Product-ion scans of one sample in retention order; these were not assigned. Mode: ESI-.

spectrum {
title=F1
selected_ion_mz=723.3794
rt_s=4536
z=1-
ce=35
|| m/e || Int. ||
|| 677.3627 || 100 ||
|| 678.3430 || 13 ||
|| 714.5292 || 13 ||
|| 705.1546 || 11 ||
|| 676.7260 || 8 ||
|| 403.1387 || 7 ||
|| 706.5538 || 6 ||
|| 702.4787 || 4 ||
|| 397.1202 || 4 ||
|| 484.4294 || 4 ||
|| 680.3177 || 3 ||
}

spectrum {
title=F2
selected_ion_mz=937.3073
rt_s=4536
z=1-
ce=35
|| m/e || Int. ||
|| 625.2890 || 100 ||
|| 817.2089 || 84 ||
|| 773.3711 || 83 ||
|| 679.2922 || 34 ||
|| 799.3094 || 19 ||
|| 635.3945 || 16 ||
|| 609.3954 || 12 ||
|| 461.2355 || 10 ||
|| 653.2700 || 10 ||
|| 505.2609 || 9 ||
|| 771.4276 || 8 ||
|| 515.1953 || 8 ||
|| 367.2941 || 7 ||
|| 341.2626 || 6 ||
|| 381.1898 || 4 ||
|| 355.2836 || 4 ||
|| 475.2693 || 4 ||
|| 639.3707 || 4 ||
|| 745.2109 || 4 ||
|| 581.3185 || 3 ||
}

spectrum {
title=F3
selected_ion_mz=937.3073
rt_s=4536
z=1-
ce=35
|| m/e || Int. ||
|| 625.2921 || 100 ||
|| 817.2248 || 85 ||
|| 773.3214 || 63 ||
|| 818.3518 || 46 ||
|| 679.3193 || 42 ||
|| 626.3557 || 37 ||
|| 774.3555 || 32 ||
|| 799.2450 || 20 ||
|| 635.2942 || 14 ||
|| 461.2305 || 13 ||
|| 680.3115 || 13 ||
|| 800.3721 || 11 ||
|| 505.2056 || 11 ||
|| 367.2270 || 11 ||
|| 639.3364 || 10 ||
|| 772.6404 || 9 ||
|| 609.3115 || 9 ||
|| 653.1257 || 8 ||
|| 771.3305 || 8 ||
|| 341.1588 || 8 ||
|| 515.1251 || 8 ||
|| 381.1436 || 7 ||
|| 475.3184 || 6 ||
|| 636.3222 || 5 ||
|| 355.2020 || 5 ||
|| 610.4252 || 5 ||
|| 516.2136 || 4 ||
|| 745.3029 || 4 ||
|| 581.2146 || 4 ||
|| 487.5479 || 4 ||
|| 640.3290 || 3 ||
|| 445.4432 || 3 ||
|| 489.3132 || 3 ||
}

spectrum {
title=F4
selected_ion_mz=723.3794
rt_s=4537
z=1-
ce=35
|| m/e || Int. ||
|| 678.4624 || 100 ||
|| 679.2713 || 41 ||
|| 543.3593 || 33 ||
|| 587.3530 || 20 ||
|| 487.3426 || 18 ||
|| 645.1039 || 17 ||
|| 546.7999 || 17 ||
|| 396.8982 || 16 ||
|| 677.2145 || 16 ||
|| 394.2173 || 15 ||
|| 399.2642 || 13 ||
|| 579.5680 || 13 ||
|| 443.1515 || 13 ||
|| 398.1719 || 12 ||
|| 653.7006 || 12 ||
|| 431.3342 || 11 ||
|| 628.4857 || 9 ||
|| 465.2167 || 9 ||
|| 299.2989 || 6 ||
|| 483.7104 || 6 ||
|| 681.6065 || 5 ||
|| 413.3238 || 5 ||
|| 248.9666 || 4 ||
|| 663.5151 || 4 ||
|| 545.2366 || 4 ||
|| 285.3156 || 4 ||
|| 661.9707 || 4 ||
|| 414.0808 || 4 ||
|| 313.1893 || 4 ||
|| 669.2896 || 4 ||
|| 665.4308 || 3 ||
}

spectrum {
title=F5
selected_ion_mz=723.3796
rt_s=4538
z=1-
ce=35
|| m/e || Int. ||
|| 677.2617 || 100 ||
|| 678.3835 || 4 ||
|| 397.0656 || 4 ||
}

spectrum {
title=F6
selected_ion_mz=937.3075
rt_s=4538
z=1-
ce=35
|| m/e || Int. ||
|| 817.2640 || 100 ||
|| 625.2857 || 99 ||
|| 773.2617 || 69 ||
|| 679.3151 || 44 ||
|| 818.2471 || 39 ||
|| 626.3832 || 36 ||
|| 774.3155 || 32 ||
|| 799.3524 || 21 ||
|| 680.2598 || 18 ||
|| 635.2637 || 13 ||
|| 461.1782 || 13 ||
|| 609.3846 || 11 ||
|| 367.1430 || 9 ||
|| 505.2572 || 9 ||
|| 341.2556 || 9 ||
|| 653.2318 || 8 ||
|| 639.2618 || 7 ||
|| 515.2600 || 7 ||
|| 800.3066 || 7 ||
|| 636.3277 || 6 ||
|| 475.3203 || 6 ||
|| 771.3015 || 6 ||
|| 381.1503 || 4 ||
|| 445.2730 || 4 ||
|| 355.3225 || 4 ||
|| 487.3220 || 4 ||
|| 610.3467 || 4 ||
|| 654.2026 || 4 ||
|| 581.3181 || 3 ||
|| 745.3437 || 3 ||
|| 462.3676 || 3 ||
}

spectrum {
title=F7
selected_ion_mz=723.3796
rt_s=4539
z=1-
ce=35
|| m/e || Int. ||
|| 679.4771 || 100 ||
|| 678.3415 || 96 ||
|| 682.3167 || 23 ||
|| 431.4835 || 22 ||
|| 561.3785 || 18 ||
|| 278.2722 || 16 ||
|| 417.4006 || 12 ||
|| 521.5190 || 10 ||
|| 654.4224 || 7 ||
|| 663.7227 || 7 ||
|| 622.4471 || 6 ||
|| 707.1898 || 6 ||
|| 300.9351 || 6 ||
|| 398.2664 || 6 ||
|| 429.1648 || 6 ||
|| 415.1878 || 5 ||
|| 543.3363 || 5 ||
|| 351.2055 || 3 ||
}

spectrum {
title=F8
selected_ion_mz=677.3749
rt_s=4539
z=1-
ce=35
|| m/e || Int. ||
|| 397.3019 || 100 ||
|| 415.2248 || 36 ||
|| 235.1195 || 8 ||
|| 287.1843 || 5 ||
|| 305.2050 || 5 ||
|| 279.2657 || 4 ||
}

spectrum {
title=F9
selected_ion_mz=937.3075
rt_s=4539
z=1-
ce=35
|| m/e || Int. ||
|| 818.2812 || 100 ||
|| 626.3041 || 94 ||
|| 774.3367 || 65 ||
|| 625.2796 || 48 ||
|| 680.2470 || 38 ||
|| 817.4662 || 33 ||
|| 819.3448 || 32 ||
|| 627.3445 || 30 ||
|| 775.2987 || 29 ||
|| 800.2733 || 26 ||
|| 773.5839 || 23 ||
|| 679.2972 || 17 ||
|| 636.2924 || 13 ||
|| 681.3422 || 11 ||
|| 801.3053 || 10 ||
|| 610.2939 || 9 ||
|| 462.2972 || 8 ||
|| 367.1886 || 8 ||
|| 461.3329 || 7 ||
|| 654.2640 || 7 ||
|| 506.2269 || 7 ||
|| 640.3067 || 7 ||
|| 341.1866 || 7 ||
|| 368.2578 || 6 ||
|| 637.3273 || 6 ||
|| 475.1357 || 6 ||
|| 635.2230 || 6 ||
|| 746.3887 || 6 ||
|| 772.6093 || 5 ||
|| 799.2538 || 5 ||
|| 609.3936 || 5 ||
|| 381.1391 || 4 ||
|| 771.8254 || 4 ||
|| 476.3221 || 4 ||
|| 653.2811 || 4 ||
|| 516.2085 || 4 ||
}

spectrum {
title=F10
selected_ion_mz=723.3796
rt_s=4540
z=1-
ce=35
|| m/e || Int. ||
|| 678.2521 || 100 ||
|| 679.2760 || 97 ||
|| 677.6368 || 16 ||
|| 398.1078 || 10 ||
|| 706.3513 || 4 ||
|| 655.8452 || 4 ||
|| 399.3537 || 4 ||
|| 704.4665 || 3 ||
|| 559.2275 || 3 ||
}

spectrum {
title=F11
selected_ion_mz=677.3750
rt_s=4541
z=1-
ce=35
|| m/e || Int. ||
|| 397.2221 || 100 ||
|| 415.2141 || 33 ||
|| 235.1624 || 8 ||
|| 305.1105 || 7 ||
|| 279.2857 || 4 ||
|| 287.1519 || 3 ||
}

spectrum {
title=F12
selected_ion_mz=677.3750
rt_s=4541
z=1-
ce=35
|| m/e || Int. ||
|| 397.2156 || 100 ||
|| 398.2703 || 45 ||
|| 415.2778 || 24 ||
|| 416.3615 || 14 ||
|| 305.1784 || 5 ||
|| 287.0951 || 5 ||
|| 253.1473 || 4 ||
|| 235.1974 || 3 ||
}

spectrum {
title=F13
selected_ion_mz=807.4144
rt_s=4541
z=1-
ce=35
|| m/e || Int. ||
|| 677.3036 || 100 ||
|| 397.1953 || 36 ||
|| 760.7577 || 28 ||
|| 415.2106 || 18 ||
|| 761.4921 || 18 ||
|| 722.8442 || 15 ||
|| 279.3039 || 7 ||
|| 363.2130 || 6 ||
|| 625.4272 || 4 ||
|| 723.4773 || 4 ||
|| 535.0958 || 4 ||
|| 528.6725 || 3 ||
|| 411.0115 || 3 ||
}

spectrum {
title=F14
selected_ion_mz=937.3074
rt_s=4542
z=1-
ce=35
|| m/e || Int. ||
|| 818.2676 || 100 ||
|| 626.2763 || 93 ||
|| 774.3482 || 59 ||
|| 625.2065 || 41 ||
|| 680.3508 || 33 ||
|| 627.3247 || 32 ||
|| 775.4348 || 30 ||
|| 819.3206 || 30 ||
|| 800.3418 || 23 ||
|| 817.3956 || 20 ||
|| 773.3958 || 20 ||
|| 679.5213 || 18 ||
|| 681.2662 || 15 ||
|| 636.2968 || 11 ||
|| 801.3352 || 11 ||
|| 461.1011 || 10 ||
|| 610.4037 || 9 ||
|| 462.2830 || 9 ||
|| 640.1810 || 8 ||
|| 654.2501 || 8 ||
|| 367.1397 || 7 ||
|| 772.4080 || 7 ||
|| 506.1747 || 7 ||
|| 381.1916 || 6 ||
|| 609.4540 || 6 ||
|| 505.1082 || 6 ||
|| 635.3338 || 5 ||
|| 653.2434 || 5 ||
|| 341.1705 || 5 ||
|| 746.3627 || 5 ||
|| 368.2345 || 4 ||
|| 515.2631 || 4 ||
|| 637.1935 || 4 ||
|| 611.3828 || 4 ||
|| 475.3035 || 4 ||
|| 342.2161 || 4 ||
}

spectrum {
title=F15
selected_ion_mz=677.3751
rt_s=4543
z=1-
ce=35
|| m/e || Int. ||
|| 397.2695 || 100 ||
|| 415.2202 || 31 ||
|| 305.1918 || 7 ||
|| 279.3073 || 5 ||
|| 235.0756 || 5 ||
|| 287.0930 || 5 ||
}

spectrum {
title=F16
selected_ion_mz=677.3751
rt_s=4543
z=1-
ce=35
|| m/e || Int. ||
|| 397.2667 || 100 ||
|| 398.2042 || 72 ||
|| 415.3027 || 27 ||
|| 416.2586 || 24 ||
|| 235.0447 || 12 ||
|| 287.0980 || 9 ||
|| 306.2000 || 5 ||
|| 280.2773 || 5 ||
|| 604.3642 || 4 ||
|| 288.1788 || 4 ||
|| 235.9737 || 3 ||
}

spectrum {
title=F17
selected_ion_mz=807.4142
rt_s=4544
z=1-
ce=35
|| m/e || Int. ||
|| 677.1343 || 100 ||
|| 397.1274 || 54 ||
|| 761.0007 || 38 ||
|| 758.5193 || 9 ||
|| 760.3554 || 9 ||
|| 415.8699 || 8 ||
|| 602.5735 || 6 ||
|| 309.1593 || 6 ||
|| 669.0073 || 6 ||
|| 414.9863 || 5 ||
|| 673.1589 || 5 ||
|| 341.1911 || 5 ||
|| 523.3899 || 4 ||
|| 677.7702 || 4 ||
|| 722.9834 || 4 ||
|| 730.7823 || 4 ||
|| 789.0886 || 4 ||
|| 761.8399 || 3 ||
}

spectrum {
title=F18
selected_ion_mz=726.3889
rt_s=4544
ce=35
|| m/e || Int. ||
|| 679.3812 || 100 ||
|| 678.7470 || 21 ||
|| 680.2724 || 19 ||
|| 677.2003 || 8 ||
|| 397.2429 || 4 ||
}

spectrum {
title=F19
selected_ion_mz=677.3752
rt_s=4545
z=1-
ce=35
|| m/e || Int. ||
|| 397.1917 || 100 ||
|| 398.2102 || 94 ||
|| 415.2878 || 37 ||
|| 416.2581 || 23 ||
|| 235.1862 || 11 ||
|| 306.1190 || 10 ||
|| 279.0764 || 6 ||
|| 305.1311 || 5 ||
|| 322.9809 || 4 ||
|| 632.2692 || 3 ||
|| 634.3818 || 3 ||
}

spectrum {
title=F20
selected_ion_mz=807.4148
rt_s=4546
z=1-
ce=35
|| m/e || Int. ||
|| 677.2859 || 100 ||
|| 397.1310 || 42 ||
|| 761.1906 || 34 ||
|| 760.5872 || 18 ||
|| 723.2447 || 11 ||
|| 415.3726 || 10 ||
|| 731.3923 || 5 ||
|| 296.3099 || 4 ||
|| 540.3441 || 4 ||
|| 683.5242 || 3 ||
}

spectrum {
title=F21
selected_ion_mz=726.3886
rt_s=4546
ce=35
|| m/e || Int. ||
|| 679.2504 || 100 ||
|| 680.2674 || 23 ||
|| 697.4848 || 6 ||
|| 464.1092 || 5 ||
|| 397.3398 || 4 ||
|| 370.9201 || 4 ||
|| 446.1003 || 4 ||
}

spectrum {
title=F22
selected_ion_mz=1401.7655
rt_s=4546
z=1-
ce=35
|| m/e || Int. ||
|| 774.2392 || 100 ||
}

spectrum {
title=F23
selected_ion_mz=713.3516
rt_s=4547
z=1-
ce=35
|| m/e || Int. ||
|| 397.2274 || 100 ||
|| 677.3878 || 52 ||
|| 415.3324 || 36 ||
|| 458.8159 || 14 ||
|| 305.0674 || 8 ||
|| 370.3928 || 5 ||
|| 235.1508 || 4 ||
|| 495.5561 || 4 ||
|| 455.6916 || 4 ||
|| 459.5255 || 4 ||
|| 379.2331 || 4 ||
|| 640.9777 || 4 ||
}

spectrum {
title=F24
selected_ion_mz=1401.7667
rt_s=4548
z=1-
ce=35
|| m/e || Int. ||
|| 1365.5825 || 100 ||
|| 1115.9795 || 49 ||
|| 1263.4760 || 18 ||
}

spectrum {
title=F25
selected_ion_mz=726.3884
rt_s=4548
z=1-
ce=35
|| m/e || Int. ||
|| 679.3168 || 100 ||
|| 680.3264 || 89 ||
|| 464.3098 || 10 ||
|| 399.3139 || 9 ||
|| 446.2487 || 9 ||
|| 678.2928 || 6 ||
|| 697.9161 || 5 ||
|| 698.6701 || 5 ||
|| 256.3029 || 4 ||
|| 541.4284 || 3 ||
}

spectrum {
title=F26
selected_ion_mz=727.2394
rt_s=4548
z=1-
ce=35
|| m/e || Int. ||
|| 680.4020 || 100 ||
|| 501.2814 || 61 ||
|| 551.2561 || 55 ||
|| 679.6187 || 13 ||
|| 537.2850 || 12 ||
|| 709.2818 || 11 ||
|| 395.1566 || 11 ||
|| 533.2842 || 10 ||
|| 519.3145 || 9 ||
|| 678.4125 || 8 ||
|| 683.3569 || 7 ||
|| 353.1624 || 6 ||
|| 371.2662 || 6 ||
|| 515.3490 || 6 ||
|| 409.1356 || 5 ||
|| 464.1541 || 5 ||
|| 489.4081 || 4 ||
|| 341.2808 || 4 ||
|| 502.8983 || 3 ||
|| 698.2181 || 3 ||
|| 457.3442 || 3 ||
}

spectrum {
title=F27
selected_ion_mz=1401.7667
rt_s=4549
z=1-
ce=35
|| m/e || Int. ||
|| 587.4768 || 100 ||
}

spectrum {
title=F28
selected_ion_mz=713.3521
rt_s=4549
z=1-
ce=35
|| m/e || Int. ||
|| 397.1389 || 100 ||
|| 677.3867 || 25 ||
|| 415.2673 || 22 ||
|| 444.9553 || 10 ||
|| 460.1750 || 10 ||
|| 545.1354 || 7 ||
|| 518.0577 || 5 ||
|| 281.1873 || 4 ||
}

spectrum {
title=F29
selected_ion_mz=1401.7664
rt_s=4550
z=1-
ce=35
|| m/e || Int. ||
|| 720.7871 || 100 ||
|| 1238.2653 || 31 ||
}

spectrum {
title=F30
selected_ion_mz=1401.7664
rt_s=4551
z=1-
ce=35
|| m/e || Int. ||
|| 1339.8915 || 100 ||
|| 1054.2241 || 83 ||
|| 1224.1274 || 73 ||
|| 991.3174 || 53 ||
|| 503.3383 || 25 ||
|| 1359.7180 || 9 ||
}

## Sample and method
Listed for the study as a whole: Petroselinum crispum, blank sample
Mass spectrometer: LTQ-FT (Thermo Fisher Scientific)
Run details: treatment: cultivation shelf grown, 15N labeled; organism: Petroselinum crispum; tissue: root
Study: LC-MS analysis of parsley
Repository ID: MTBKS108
